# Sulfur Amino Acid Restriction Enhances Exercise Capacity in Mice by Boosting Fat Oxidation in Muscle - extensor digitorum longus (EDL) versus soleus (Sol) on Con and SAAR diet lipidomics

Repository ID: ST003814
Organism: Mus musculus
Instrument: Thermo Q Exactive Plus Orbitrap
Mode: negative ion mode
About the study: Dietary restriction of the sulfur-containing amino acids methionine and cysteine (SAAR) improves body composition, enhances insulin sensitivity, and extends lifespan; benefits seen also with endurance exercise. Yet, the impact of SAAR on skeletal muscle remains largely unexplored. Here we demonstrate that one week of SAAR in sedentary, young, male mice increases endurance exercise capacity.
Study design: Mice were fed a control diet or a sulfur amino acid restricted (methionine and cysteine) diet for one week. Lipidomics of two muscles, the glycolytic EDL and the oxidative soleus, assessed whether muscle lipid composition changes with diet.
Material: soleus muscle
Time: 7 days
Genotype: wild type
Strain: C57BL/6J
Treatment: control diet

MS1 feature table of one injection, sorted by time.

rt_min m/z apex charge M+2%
7.70 397.200 1.8e5 - -
7.72 496.064 4.5e5 1 83
7.72 526.315 1.6e5 - -
7.72 451.151 1.2e5 - -
7.72 407.265 1.0e5 - -
7.74 323.188 6.1e5 1 -
7.74 287.223 5.5e5 1 -
7.74 220.147 4.1e5 - -
7.74 541.375 1.5e5 - -
7.74 500.058 1.4e5 - -
7.77 355.204 3.1e5 1 38
7.77 291.197 2.7e5 1 -
7.77 279.197 2.0e5 - -
7.77 239.067 1.9e5 - -
7.77 499.364 1.8e5 - -
7.77 553.375 1.0e5 - -
7.79 369.301 7.3e5 1 -
7.79 365.270 6.5e5 1 -
7.79 433.140 6.5e5 1 20
7.79 371.280 3.4e5 1 -
7.79 567.296 2.7e5 1 -
7.79 350.233 2.5e5 - -
7.79 497.349 2.0e5 - -
7.79 587.265 1.8e5 - -
7.79 600.330 1.8e5 - -
7.79 398.158 1.7e5 - -
7.79 357.301 1.4e5 - -
7.79 534.034 1.3e5 - -
7.79 221.889 1.2e5 - -
7.79 382.305 1.2e5 - -
7.79 649.411 1.2e5 - -
7.79 585.343 1.1e5 - -
7.79 413.195 1.1e5 - -
7.79 494.030 1.1e5 - -
7.81 337.206 7.8e5 1 -
7.81 305.212 7.8e5 1 -
7.81 478.016 4.7e5 1 -
7.81 627.370 3.3e5 1 -
7.81 469.354 3.2e5 1 -
7.81 379.285 3.0e5 1 -
7.81 649.351 2.8e5 - -
7.81 477.187 2.5e5 - -
7.81 371.139 2.5e5 - -
7.81 611.434 2.1e5 - -
7.81 481.354 2.0e5 - -
7.81 511.364 1.8e5 1 -
7.81 409.169 1.7e5 - -
7.81 322.239 1.6e5 - -
7.81 513.380 1.4e5 - -
7.81 542.161 1.3e5 - -
7.81 595.312 1.3e5 - -
7.81 492.033 1.3e5 - -
7.81 555.390 1.2e5 - -
7.81 451.306 1.1e5 - -
7.81 532.349 1.0e5 - -
7.81 537.379 9.6e4 - -
7.84 385.296 4.9e5 1 -
7.84 379.248 4.6e5 1 -
7.84 285.244 4.5e5 1 -
7.84 300.262 2.1e5 - -
7.84 430.353 2.1e5 - -
7.84 437.327 1.2e5 - -
7.84 487.144 1.0e5 - -
7.86 411.312 5.8e5 1 -
7.86 506.048 4.1e5 1 87
7.86 427.210 3.7e5 - -
7.86 482.348 3.6e5 1 -
7.86 303.197 3.3e5 1 -
7.86 201.802 2.4e5 - -
7.86 303.233 1.8e5 - -
7.86 557.320 1.3e5 - -
7.86 510.042 1.2e5 - -
7.86 527.395 1.1e5 - -
7.86 443.338 1.1e5 - -
7.86 569.406 1.0e5 - -
7.88 552.331 6.3e5 1 -
7.88 381.232 5.2e5 - -
7.88 399.312 4.3e5 1 -
7.88 371.317 1.6e5 - -
7.88 423.074 1.2e5 - -
7.88 409.200 1.0e5 - -
7.91 309.244 3.8e5 1 -
7.91 425.258 3.2e5 1 -
7.91 424.177 1.0e5 - -
7.93 349.238 4.0e5 1 -
7.93 553.281 2.9e5 1 -
7.93 469.283 2.1e5 - -
7.93 329.161 1.5e5 - -
7.93 543.317 1.3e5 - -
7.93 513.309 1.2e5 - -
7.95 555.322 5.4e5 1 -
7.95 329.212 2.7e5 1 -
7.95 421.204 2.7e5 1 -
7.95 483.369 2.4e5 1 -
7.95 236.988 1.5e5 - -
7.95 383.317 1.4e5 - -
7.95 457.354 1.2e5 - -
7.95 403.262 1.2e5 - -
7.95 631.469 1.1e5 - -
7.95 253.143 1.0e5 - -
7.95 443.244 1.0e5 - -
7.95 382.235 9.5e4 - -
7.98 293.212 5.4e5 1 -
7.98 291.160 4.9e5 1 -
7.98 450.263 1.4e5 - -
7.98 401.232 1.1e5 - -
7.98 495.369 1.1e5 - -
7.98 449.290 9.9e4 - -
8.00 313.275 6.1e5 1 -
8.00 320.231 3.9e5 - -
8.00 476.338 2.9e5 1 -
8.00 451.343 2.5e5 - -
8.00 703.407 2.1e5 1 -
8.00 634.444 1.5e5 1 -
8.00 584.272 1.4e5 - -
8.00 393.264 1.3e5 - -
8.00 581.298 1.2e5 - -
8.02 455.338 6.6e5 1 -
8.02 552.310 1.3e5 - -
8.02 540.330 1.1e5 - -
8.02 479.314 1.0e5 - -
8.02 452.294 9.5e4 - -
8.05 343.170 5.2e5 1 -
8.05 458.349 4.6e5 1 -
8.05 708.350 2.3e5 1 -
8.05 417.211 2.2e5 1 -
8.05 615.297 1.3e5 - -
8.05 414.359 1.2e5 - -
8.05 359.223 1.0e5 - -
8.07 341.213 5.5e5 1 -
8.07 281.132 3.7e5 1 33
8.07 399.215 2.9e5 1 -
8.07 385.260 2.6e5 1 -
8.07 478.054 1.6e5 - -
8.07 480.051 1.5e5 - -
8.09 357.149 9.7e4 - -
8.12 425.327 9.9e5 1 -
8.12 381.301 4.4e5 1 -
8.12 327.161 3.0e5 1 -
8.12 525.380 2.4e5 1 -
8.12 519.296 1.4e5 - -
8.12 689.428 1.4e5 - -
8.12 488.323 1.4e5 - -
8.12 524.337 1.2e5 - -
8.14 500.278 6.7e5 1 -
8.14 603.367 5.1e5 1 -
8.14 580.353 3.4e5 - -
8.14 497.319 3.3e5 1 39
8.14 476.278 3.3e5 1 -
8.14 660.350 2.3e5 1 -
8.14 504.310 1.8e5 1 -
8.14 743.381 1.4e5 1 -
8.14 606.282 1.3e5 - -
8.14 694.395 1.2e5 1 -
8.14 281.191 1.1e5 - -
8.14 465.358 1.1e5 - -
8.14 507.348 1.0e5 - -
8.14 685.369 1.0e5 - -
8.14 461.343 9.7e4 - -
8.14 554.303 9.6e4 - -
8.16 353.216 1.7e5 - -
8.16 447.326 1.5e5 - -
8.16 509.385 1.2e5 - -
8.16 327.291 1.2e5 - -
8.19 397.332 7.4e5 1 -
8.19 433.066 4.8e5 1 20
8.19 373.045 3.3e5 1 -
8.19 739.383 1.4e5 - -
8.19 766.403 9.5e4 - -
8.21 321.211 5.6e5 1 -
8.21 377.270 1.7e5 - -
8.21 594.342 9.9e4 - -
8.24 484.364 6.8e5 1 -
8.24 508.260 4.8e5 1 -
8.24 628.362 1.9e5 1 -
8.24 519.348 1.6e5 - -
8.24 424.343 1.4e5 - -
8.24 539.395 1.2e5 - -
8.24 358.239 1.1e5 - -
8.26 685.396 8.8e5 1 -
8.26 238.985 2.8e5 - -
8.26 439.343 2.5e5 1 -
8.26 721.373 2.4e5 - -
8.26 748.392 1.8e5 1 -
8.26 528.273 1.2e5 - -
8.28 309.244 6.9e5 1 -
8.28 236.988 4.7e5 - -
8.28 604.362 4.0e5 1 -
8.28 489.278 3.1e5 1 -
8.28 492.033 2.8e5 - -
8.28 552.273 2.7e5 - -
8.28 638.368 2.4e5 1 -
8.28 494.030 2.1e5 - -
8.28 355.228 1.8e5 - -
8.28 731.402 1.0e5 - -
8.28 502.375 9.7e4 - -
8.28 670.394 9.5e4 - -
8.31 339.158 5.5e5 1 -
8.31 591.294 1.5e5 - -
8.31 209.155 1.4e5 - -
